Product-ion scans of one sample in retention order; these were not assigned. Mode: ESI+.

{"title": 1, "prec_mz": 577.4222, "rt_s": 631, "peak_mz": [81.034,95.053,109.071,119.056,135.054,135.089,137.106,149.031,163.052,173.075,185.112,201.107,243.123,264.255,299.187,321.173,322.176,323.187,325.205,339.182,340.186,574.445,574.497,575.419,575.458,577.422], "intensity": [1,1,1,1,1,1,2,1,4,1,1,1,1,1,1,6,2,1,2,7,2,1,1,2,2,100]}

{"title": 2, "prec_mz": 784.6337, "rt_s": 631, "peak_mz": [95.054,96.048,147.092,149.107,247.225,259.228,260.232,264.253,276.256,277.258,278.262,294.267,295.268,310.300,328.311,329.312,366.327,394.360,406.361,424.373,425.375,476.180,574.560,586.556,587.557,588.563,589.572,604.563,605.571,606.577,766.622,767.629,768.633,781.555,781.633,782.604], "intensity": [2,3,3,2,3,16,2,2,100,20,2,10,2,3,19,4,4,2,4,8,5,2,3,35,19,10,3,16,9,2,9,7,2,2,2,2]}

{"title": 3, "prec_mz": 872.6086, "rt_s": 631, "peak_mz": [72.995,104.076,132.074,159.097,178.087,224.181,241.084,325.134,329.157,343.180,353.196,362.253,401.156,536.208,544.372,562.372,591.259,592.265,593.274,594.279,653.564,685.616,686.635,689.588,705.523,806.618,807.619,808.618,809.584,828.609,869.576,869.657,870.608,870.665,870.768,872.609], "intensity": [1,21,7,1,2,1,1,1,1,1,1,1,1,1,1,1,1,1,3,1,1,1,1,1,1,32,21,3,1,2,2,3,2,2,1,100]}

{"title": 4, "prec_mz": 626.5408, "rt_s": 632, "peak_mz": [84.994,95.054,99.012,111.050,123.088,145.077,148.061,151.088,295.142,297.191,300.220,309.207,311.209,313.207,323.188,325.209,326.208,327.218,339.181,341.197,343.216,367.216,369.232,371.248,372.247,373.215,563.442,565.456,567.469,606.618,623.030,623.465,624.030,624.467,624.521,626.545], "intensity": [8,2,5,2,2,3,2,2,2,2,4,6,3,2,7,2,2,14,3,2,11,3,6,3,2,2,3,7,3,2,7,28,5,19,21,100]}

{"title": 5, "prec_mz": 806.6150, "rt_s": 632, "peak_mz": [104.078,105.082,109.070,184.053,223.075,277.163,371.169,383.356,496.323,499.333,644.571,745.547,802.608,803.611,804.610,806.615], "intensity": [1,1,1,1,1,1,1,1,1,1,1,1,1,4,3,100]}

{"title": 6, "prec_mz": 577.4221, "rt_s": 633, "peak_mz": [101.039,131.057,133.074,159.098,160.097,161.108,163.052,173.110,182.059,211.125,212.069,215.114,237.091,267.103,267.256,282.267,319.213,321.168,322.174,323.190,324.204,325.204,335.212,339.182,375.255,411.222,419.342,517.268,517.433,519.258,574.457,575.310,575.359,575.408,575.453,577.422], "intensity": [3,3,3,2,2,4,4,3,4,3,3,3,4,3,3,2,3,8,2,8,5,19,2,4,2,2,2,3,3,2,7,5,4,19,12,100]}

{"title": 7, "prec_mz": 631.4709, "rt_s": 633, "peak_mz": [109.070,139.086,145.078,159.093,163.089,175.089,181.063,197.058,205.105,237.095,251.074,269.170,293.130,297.118,299.183,323.188,324.189,327.219,328.222,341.150,343.216,345.230,357.202,371.250,372.247,373.212,375.227,560.500,561.505,613.464,628.492,628.553,629.305,629.472,629.627,631.464], "intensity": [4,3,4,4,4,4,5,5,4,4,5,6,5,5,3,9,7,100,27,4,4,7,12,3,4,6,5,23,10,4,16,36,9,23,6,26]}

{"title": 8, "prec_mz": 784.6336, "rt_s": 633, "peak_mz": [105.040,109.070,121.072,123.015,133.072,217.178,247.226,259.228,260.230,276.254,277.257,294.266,328.308,329.315,337.169,339.174,355.183,366.326,406.362,424.371,425.378,437.173,476.176,499.337,508.207,574.560,586.553,587.561,588.570,589.572,604.570,605.571,766.630,767.627,781.588,782.594], "intensity": [4,6,5,4,4,4,5,6,7,100,32,10,17,6,7,4,6,4,7,16,6,4,12,4,5,4,22,16,10,4,26,12,10,5,14,15]}

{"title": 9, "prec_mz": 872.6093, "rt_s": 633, "peak_mz": [86.063,104.075,132.075,137.031,178.085,187.130,339.160,371.165,389.290,533.292,544.362,545.325,547.234,557.385,562.374,571.357,592.254,593.272,593.422,703.587,759.663,781.532,801.609,806.613,807.610,808.613,828.612,852.686,855.603,868.629,869.563,869.638,870.604,870.654,870.741,872.608], "intensity": [1,15,14,1,2,1,1,1,1,1,2,1,1,1,1,1,1,2,1,1,1,1,1,11,5,2,1,1,1,1,2,3,2,2,1,100]}

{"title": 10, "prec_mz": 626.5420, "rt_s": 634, "peak_mz": [84.994,99.012,135.088,144.075,148.060,297.194,300.223,307.195,309.204,311.210,323.189,325.205,327.219,339.178,341.196,343.215,368.252,369.232,370.233,370.271,371.247,541.015,560.500,561.500,563.448,564.444,565.459,566.461,567.467,623.033,623.466,624.033,624.370,624.467,624.515,626.546], "intensity": [8,6,2,2,2,3,2,2,4,3,3,3,2,2,2,8,3,7,2,2,3,2,29,5,5,2,18,6,5,12,16,3,2,10,16,100]}

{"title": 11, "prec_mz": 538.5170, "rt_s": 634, "peak_mz": [123.013,252.253,253.259,256.249,264.254,265.257,266.259,282.265,283.269,502.493,520.510,521.508,536.606], "intensity": [1,11,3,2,100,18,2,16,4,1,3,1,2]}

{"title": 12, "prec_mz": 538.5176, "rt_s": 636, "peak_mz": [252.253,253.257,256.246,264.254,265.258,266.259,282.266,283.268,520.506,536.608], "intensity": [12,3,2,100,20,1,16,6,3,2]}

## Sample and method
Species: Sarcophyton trocheliophorum
Instrument: maXis
Preparation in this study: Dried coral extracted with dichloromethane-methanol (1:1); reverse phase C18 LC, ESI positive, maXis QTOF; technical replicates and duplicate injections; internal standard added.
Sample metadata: method: C18 reverse phase, ESI positive, maXis; setting: West Channel; material: soft coral crude extract; latitude and longitude as deposited: 7.54 N, 134.47 E; extract: dichloromethane-methanol (1:1)
Project: Sarcophyton coral samples from Palau
Tags: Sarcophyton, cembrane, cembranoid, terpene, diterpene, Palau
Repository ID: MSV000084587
